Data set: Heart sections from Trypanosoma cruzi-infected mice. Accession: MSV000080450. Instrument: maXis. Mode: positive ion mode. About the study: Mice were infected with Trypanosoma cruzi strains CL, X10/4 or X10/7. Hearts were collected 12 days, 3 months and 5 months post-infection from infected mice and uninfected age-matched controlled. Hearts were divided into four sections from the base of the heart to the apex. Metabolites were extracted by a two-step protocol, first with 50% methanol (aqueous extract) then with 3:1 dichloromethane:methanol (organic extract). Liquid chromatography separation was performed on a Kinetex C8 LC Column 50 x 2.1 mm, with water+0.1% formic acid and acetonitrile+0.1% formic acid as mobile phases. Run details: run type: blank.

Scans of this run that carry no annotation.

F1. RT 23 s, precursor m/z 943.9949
80.9478:251 82.9439:86 134.0231:94 164.9264:107 175.0364:81 196.8694:352 259.9186:86 304.8193:91 334.8107:68 418.7214:104 444.7534:66 500.7114:66 867.6392:132 943.9859:999

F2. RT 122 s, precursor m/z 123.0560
78.0337:237 79.0399:44 79.0554:34 80.0500:826 81.9053:19 96.0437:297 106.0281:18 123.0575:999

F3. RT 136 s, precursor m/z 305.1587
84.0802:120 85.0288:101 97.0679:133 111.0797:103 118.9439:117 124.0485:120 138.0927:103 139.0405:128 139.1141:101 157.0941:109 174.1485:122 185.0968:117 213.0596:109 305.1564:999

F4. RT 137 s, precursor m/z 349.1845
81.0365:114 84.0833:100 86.0932:86 91.0536:138 97.0303:67 97.0624:96 107.0834:105 109.0277:60 111.0816:105 117.0715:74 119.0557:60 124.9913:58 216.1192:61 349.1847:999

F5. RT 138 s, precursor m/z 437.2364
84.0787:117 110.0708:79 120.0843:67 123.0580:56 129.1013:50 132.0361:53 132.0770:46 135.0551:44 135.0834:59 157.0969:51 202.1062:45 218.1145:46 314.0065:45 437.2392:999

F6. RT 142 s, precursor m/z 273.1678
79.0511:138 95.0195:138 105.0716:337 107.0848:325 109.0651:226 109.1002:144 111.0449:265 123.0797:313 125.0580:156 139.1092:144 141.0911:138 167.0967:135 168.1088:162 273.1669:999

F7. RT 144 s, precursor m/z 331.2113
83.0483:139 95.0497:153 97.0650:94 105.0701:95 107.0889:76 109.0665:90 111.0435:107 123.0842:161 139.0761:90 149.0981:95 212.9523:116 255.1182:81 329.1993:96 331.2104:999

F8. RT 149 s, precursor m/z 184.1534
81.0676:85 84.0805:139 85.0639:458 97.0373:110 100.0729:102 105.0450:91 107.0725:142 113.9671:82 117.0411:79 121.0636:99 139.0857:79 153.1011:79 156.1388:999 157.1393:181

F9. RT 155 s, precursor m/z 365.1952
83.0585:116 121.0156:165 123.0817:145 137.0103:264 138.9886:99 153.0033:350 155.0207:436 156.9992:258 171.0152:999 172.0161:128 176.0136:96 363.1799:150 363.2216:113 365.1936:94

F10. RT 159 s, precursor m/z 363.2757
75.0255:99 99.0603:60 121.0135:309 135.0803:78 137.0088:225 138.9857:105 149.0237:71 153.0047:313 155.0193:396 156.9981:217 171.0154:999 172.0147:113 172.9993:55 181.0867:57

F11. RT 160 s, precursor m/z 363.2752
93.0367:102 93.0708:84 105.0460:78 118.9983:71 121.0126:158 137.0078:325 153.0041:107 155.0210:430 156.9982:245 171.0152:999 172.0159:123 173.0088:108 189.0259:111 251.1506:87

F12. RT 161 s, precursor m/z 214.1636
75.0261:115 77.0055:144 79.0205:999 80.0250:95 85.0652:42 93.0367:58 95.0157:190 97.0330:81 117.0735:82 135.0818:44 155.1290:102 173.1339:42 174.1395:48 191.1456:146

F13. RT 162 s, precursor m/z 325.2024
91.0526:264 99.0844:185 107.0611:214 115.0069:164 119.0872:332 122.0622:319 123.0820:999 135.0798:298 150.9339:201 170.0927:164 191.1433:164 197.1554:197 209.1184:176 325.2011:168

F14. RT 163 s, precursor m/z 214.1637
75.0272:57 77.0047:117 79.0213:999 80.0207:67 81.0034:63 95.0159:161 97.0325:131 99.0090:42 103.0557:53 117.0733:115 135.0843:46 173.1378:134 191.1525:44 209.1542:45

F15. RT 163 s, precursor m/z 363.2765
75.0260:55 93.0371:45 121.0142:73 123.0833:66 137.0083:139 138.0112:52 153.0041:136 154.0052:45 155.0207:211 156.9997:87 171.0153:999 172.0211:65 173.0145:50 251.1518:104

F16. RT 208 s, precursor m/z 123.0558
78.0340:173 80.0490:975 96.0437:369 105.0717:89 106.0287:115 108.0588:80 123.0573:999

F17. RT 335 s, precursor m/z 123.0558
80.0496:999 81.0562:60 83.0582:48 96.0436:205 105.0445:48 107.0618:38 123.0576:742

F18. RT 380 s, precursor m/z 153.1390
84.0432:142 107.0596:99 125.0864:102 136.0713:107 153.1423:999

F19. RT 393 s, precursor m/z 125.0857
81.0533:278 83.0620:999 84.0423:503 84.9442:195 116.9754:233 125.0883:781

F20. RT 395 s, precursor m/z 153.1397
84.0568:130 96.0854:107 106.0632:77 125.1161:142 153.1411:999

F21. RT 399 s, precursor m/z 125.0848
80.0486:208 81.0547:273 82.0727:367 83.0593:237 84.0810:237 125.0849:999

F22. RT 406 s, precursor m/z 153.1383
95.0637:145 98.0838:88 124.0864:219 135.0585:175 137.0638:83 153.1411:999

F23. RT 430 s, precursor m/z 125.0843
83.0603:999 84.0453:551 100.9492:318 106.0468:299 107.0608:318

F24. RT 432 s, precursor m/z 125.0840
81.0539:71 83.0605:999 84.0451:69 85.0651:63 107.0626:59 109.0531:53 123.0878:61 125.0868:148

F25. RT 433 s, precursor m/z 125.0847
80.0490:206 81.0554:237 83.0608:758 96.0482:128 97.0484:97 107.0574:74 108.0426:105 108.0649:179 125.0868:999

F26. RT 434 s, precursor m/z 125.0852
81.0619:70 82.0654:59 83.0609:999 84.0555:246 96.0495:56 97.0715:67 98.0489:50 107.0605:396 125.0890:313

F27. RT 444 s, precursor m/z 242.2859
131.0846:999 135.1169:544 175.1062:514 199.1503:617

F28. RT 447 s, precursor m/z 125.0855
80.0483:277 81.0679:160 83.0596:850 84.0458:265 84.0622:209 103.1428:168 107.0589:172 110.0853:120 125.0884:999

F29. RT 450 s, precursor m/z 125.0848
81.0552:298 83.0606:999 84.0561:250 84.0820:137 107.0636:292 125.0811:554

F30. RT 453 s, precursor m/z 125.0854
79.0404:224 80.0484:190 83.0592:714 84.0602:618 107.0593:211 125.0845:999

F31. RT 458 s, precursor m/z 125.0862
80.0514:345 83.0638:463 84.0655:169 106.0633:228 107.0590:360 125.0879:999

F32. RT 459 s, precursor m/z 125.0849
81.0559:240 83.0600:909 84.0464:496 90.9904:229 107.0547:223 125.0839:999

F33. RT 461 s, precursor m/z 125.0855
83.0613:999 125.0826:804

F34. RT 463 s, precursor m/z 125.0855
83.0591:854 84.0438:277 84.0647:445 107.0631:385 125.0874:999

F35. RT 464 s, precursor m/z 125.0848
79.0366:161 82.0687:222 83.0611:999 84.0440:179 105.0317:135 107.0570:105 125.0826:358

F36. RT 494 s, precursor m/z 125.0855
79.0460:382 80.0502:529 83.0613:970 84.0532:426 107.0618:367 125.0836:999

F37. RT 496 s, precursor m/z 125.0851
84.0580:999 97.0471:406 106.0478:308 107.0598:253 111.0832:384 125.0878:977

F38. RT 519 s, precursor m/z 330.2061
83.0610:672 98.0932:175 119.0778:143 120.0823:116 124.0883:999 148.0859:112 149.0846:193 165.1137:264 172.0869:143 181.0897:134 207.1262:264 230.1445:125 286.3114:103 312.3246:112

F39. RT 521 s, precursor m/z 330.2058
83.0601:779 95.0904:73 106.0484:73 107.0598:142 120.0208:110 124.0890:999 125.0916:92 142.0750:81 148.0851:115 165.1139:121 207.1242:328 230.1374:97 251.1164:118 283.1508:79

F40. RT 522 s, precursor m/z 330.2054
81.0682:178 83.0598:408 84.0787:341 107.0614:432 124.0875:999 125.0928:207 148.0893:490 165.1139:245 166.1164:312 205.0762:173 207.1248:274 230.1478:360 310.3481:187 328.3246:216

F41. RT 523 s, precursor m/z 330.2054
83.0613:999 107.0607:181 124.0885:727 131.0583:109 148.0866:328 150.0671:97 165.1166:740 166.1026:156 166.1134:153 189.1105:209 190.0960:106 207.1246:319 230.1369:147 248.1476:128

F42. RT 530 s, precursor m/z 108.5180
83.0088:260 88.0007:55 92.0524:110 92.9508:230 97.0097:974 98.0080:135 104.9505:215 106.0141:999 107.0147:180

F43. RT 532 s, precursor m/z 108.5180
85.0085:280 88.0007:234 92.9464:252 94.0760:64 97.0097:783 99.9479:110 106.0158:999 107.0153:238

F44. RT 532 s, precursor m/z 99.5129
74.9375:237 87.9816:366 92.9492:198 97.0125:999

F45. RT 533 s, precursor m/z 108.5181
74.9387:98 85.0542:130 88.0069:87 88.9512:95 92.9532:100 97.0094:803 98.0071:222 101.9519:106 106.0154:999 107.0127:100

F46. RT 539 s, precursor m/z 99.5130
87.0048:413 96.0039:519 97.0139:932 98.0093:999

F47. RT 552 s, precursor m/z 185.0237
84.9606:999 90.0150:142 92.9023:109 107.0587:116 116.9732:873 117.9801:473 118.9686:126 119.9637:126 125.9625:155 129.9780:122 132.9836:155 137.9749:192 155.9823:268 165.0052:152
